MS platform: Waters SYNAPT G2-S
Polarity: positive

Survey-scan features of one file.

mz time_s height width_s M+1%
133.912 320 2.8e2 44 -
567.296 320 2.7e2 36 -
344.152 320 2.2e2 23 -
254.023 324 5.2e2 21 -
287.093 324 4.8e2 40 -
399.163 324 4.4e2 21 -
191.934 324 3.1e2 41 -
177.958 324 2.8e2 44 -
370.220 324 2.6e2 40 -
178.123 324 2.5e2 49 -
223.095 328 1.4e3 31 -
116.975 328 4.6e2 35 -
170.996 328 3.8e2 28 -
286.922 328 3.3e2 48 -
197.909 328 2.8e2 28 -
325.056 328 2.8e2 28 -
145.106 328 2.6e2 24 -
123.081 333 1.3e3 40 -
331.210 333 4.9e2 24 -
261.133 333 2.2e2 28 -
215.017 333 1.8e2 36 -
115.054 336 1.4e3 20 -
191.941 336 7.3e2 101 -
114.971 336 7.3e2 168 -
137.096 336 6.5e2 48 -
179.917 336 4.1e2 31 -
567.797 336 2.2e2 24 -
181.933 341 4.9e2 173 -
282.221 341 3.9e2 96 -
201.887 341 2.6e2 36 -
180.102 344 1.7e3 20 -
345.188 344 1.2e3 16 -
231.136 344 1.1e3 15 -
144.992 344 1.0e3 181 -
425.139 348 1.6e3 41 -
125.096 348 1.4e3 15 -
189.164 348 8.6e2 29 -
250.901 348 6.0e2 48 -
317.120 348 5.6e2 28 -
203.142 348 5.6e2 32 -
471.220 353 7.9e2 21 -
211.132 353 7.8e2 24 -
388.166 353 5.2e2 25 -
219.138 361 1.8e3 83 -
319.165 361 1.2e3 36 -
205.122 361 1.2e3 29 -
173.096 361 1.1e3 58 -
237.184 361 1.1e3 17 -
245.116 361 1.0e3 32 -
236.168 361 8.0e2 45 -
414.268 361 5.6e2 49 -
181.072 361 5.0e2 53 -
239.127 361 3.8e2 28 -
427.157 364 1.3e3 24 -
433.146 364 1.1e3 24 -
259.133 364 5.7e2 40 -
203.145 364 5.5e2 17 -
121.065 369 1.5e3 37 -
401.176 369 8.4e2 40 -
179.143 369 6.8e2 25 -
161.096 373 1.6e3 32 -
433.182 373 1.5e3 74 -
414.182 373 1.3e3 12 -
187.148 376 1.8e3 54 -
415.189 376 1.4e3 25 -
311.146 376 1.2e3 57 -
309.168 376 6.9e2 46 -
412.165 381 1.3e3 62 -
307.153 381 1.3e3 61 -
233.153 381 1.1e3 78 -
183.116 381 7.8e2 44 -
346.201 381 5.9e2 16 -
232.996 385 1.7e3 25 -
203.142 385 1.4e3 37 -
129.069 385 1.3e3 62 -
249.184 385 1.3e3 74 -
128.062 385 1.2e3 62 -
141.070 385 1.2e3 49 -
171.117 385 9.3e2 66 -
189.127 385 9.0e2 70 -
354.227 390 1.6e3 37 -
275.200 390 1.2e3 49 -
239.164 390 1.1e3 37 -
283.151 390 9.9e2 37 -
325.162 390 8.8e2 17 -
249.148 390 7.4e2 53 -
155.085 390 7.1e2 73 -
379.173 390 6.9e2 34 -
247.169 393 1.8e3 65 -
221.154 393 1.7e3 70 -
263.163 393 1.6e3 41 -
397.183 393 1.6e3 29 -
427.194 393 1.5e3 32 -
163.112 393 1.4e3 34 -
323.183 393 1.3e3 54 -
337.162 393 1.3e3 49 -
185.132 393 1.0e3 62 -
229.159 393 9.6e2 61 -
407.108 398 1.3e3 20 -
261.148 398 1.3e3 37 -
